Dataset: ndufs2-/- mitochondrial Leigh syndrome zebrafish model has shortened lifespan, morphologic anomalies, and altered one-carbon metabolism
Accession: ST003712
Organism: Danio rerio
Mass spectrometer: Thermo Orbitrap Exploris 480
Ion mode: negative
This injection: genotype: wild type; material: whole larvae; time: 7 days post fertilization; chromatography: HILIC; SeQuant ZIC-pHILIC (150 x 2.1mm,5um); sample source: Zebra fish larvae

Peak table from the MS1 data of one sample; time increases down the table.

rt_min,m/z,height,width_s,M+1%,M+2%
8.52,396.115,1.1e5,11,-,-
8.54,241.060,1.8e6,7,7,-
8.54,275.126,1.2e6,9,11,-
8.54,101.025,1.2e6,77,-,-
8.54,239.078,4.8e5,6,-,-
8.54,211.040,4.7e5,10,-,-
8.54,233.078,1.8e5,21,-,-
8.54,252.005,1.4e5,9,-,-
8.54,470.050,1.1e5,7,-,-
8.54,154.999,1.0e5,7,-,-
8.57,179.056,2.0e6,4,-,-
8.57,130.051,1.9e6,4,-,-
8.57,217.990,7.3e5,11,-,-
8.57,87.045,6.9e5,11,-,-
8.57,343.995,4.4e5,14,-,-
8.57,466.015,2.2e5,6,-,-
8.57,464.098,2.1e5,7,-,-
8.57,257.240,1.9e5,14,-,-
8.57,644.182,1.9e5,10,-,-
8.57,141.009,1.7e5,9,-,-
8.57,232.131,1.7e5,10,-,-
8.57,628.121,1.4e5,6,-,-
8.59,222.015,1.3e6,10,-,-
8.59,323.079,1.1e6,10,-,-
8.59,318.988,7.8e5,7,-,-
8.59,766.110,6.7e5,14,-,-
8.59,1047.344,4.4e5,26,-,-
8.59,444.033,4.3e5,6,-,-
8.59,340.998,4.1e5,6,-,-
8.59,237.989,4.0e5,10,-,-
8.59,191.057,3.7e5,11,-,-
8.59,990.762,1.7e5,23,-,-
8.59,103.040,1.5e5,27,-,-
8.59,197.971,1.3e5,6,-,-
8.59,213.114,1.2e5,30,-,-
8.62,174.038,1.9e6,6,-,-
8.62,382.551,1.4e6,11,-,-
8.62,337.043,7.1e5,6,-,-
8.62,241.961,4.5e5,10,-,-
8.62,312.026,4.1e5,6,-,-
8.62,196.023,3.3e5,9,-,-
8.62,1152.279,2.9e5,19,-,-
8.62,389.004,2.5e5,16,-,-
8.62,250.059,1.9e5,10,-,-
8.62,215.033,1.8e5,10,-,-
8.62,398.131,1.8e5,9,-,-
8.62,237.056,1.4e5,7,-,-
8.62,885.093,1.3e5,14,-,-
8.62,130.023,1.1e5,17,-,-
8.64,222.062,6.5e5,10,-,-
8.64,129.056,3.9e5,77,-,-
8.64,492.067,3.8e5,6,-,-
8.64,558.066,3.1e5,11,-,-
8.64,349.089,3.0e5,7,-,-
8.64,250.973,2.8e5,7,-,-
8.64,315.042,2.7e5,14,-,-
8.64,534.115,2.2e5,9,-,-
8.64,207.051,2.2e5,53,-,-
8.64,267.197,1.5e5,20,-,-
8.66,200.033,1.9e6,10,-,-
8.66,175.038,1.5e6,11,-,-
8.66,115.004,1.2e6,11,-,-
8.66,302.534,1.1e6,6,-,-
8.66,112.041,8.5e5,10,-,-
8.66,346.055,6.5e5,9,-,-
8.66,382.043,5.3e5,9,-,-
8.66,373.030,5.2e5,13,-,-
8.66,393.095,4.1e5,14,-,-
8.66,1152.379,4.0e5,16,-,-
8.66,584.066,3.4e5,9,-,-
8.66,226.777,3.1e5,13,-,-
8.66,411.069,2.8e5,9,-,-
8.66,366.068,2.5e5,10,-,-
8.66,184.011,2.4e5,57,-,-
8.66,271.228,2.3e5,29,-,-
8.66,199.098,1.6e5,20,-,-
8.66,183.103,1.6e5,11,-,-
8.69,562.084,2.0e6,9,13,-
8.69,385.077,1.5e6,6,-,-
8.69,984.157,1.4e6,9,22,-
8.69,210.025,1.0e6,9,-,-
8.69,210.032,8.9e5,10,-,-
8.69,604.132,8.6e5,10,-,-
8.69,633.099,5.3e5,7,-,-
8.69,298.024,4.8e5,10,-,-
8.69,714.199,4.5e5,7,-,-
8.69,1125.184,4.4e5,7,-,-
8.69,285.272,3.8e5,40,-,-
8.69,1047.435,3.5e5,14,-,-
8.69,80.963,2.9e5,11,-,-
8.69,127.015,2.8e5,59,-,-
8.69,1030.157,2.7e5,7,-,-
8.69,1047.526,2.3e5,11,-,-
8.69,1006.139,1.9e5,13,-,-
8.69,227.166,1.8e5,79,-,-
8.69,316.035,1.5e5,14,-,-
8.69,600.040,1.5e5,13,-,-
8.69,297.281,1.3e5,33,-,-
8.71,773.121,1.6e6,7,12,-
8.71,422.062,1.3e6,9,-,-
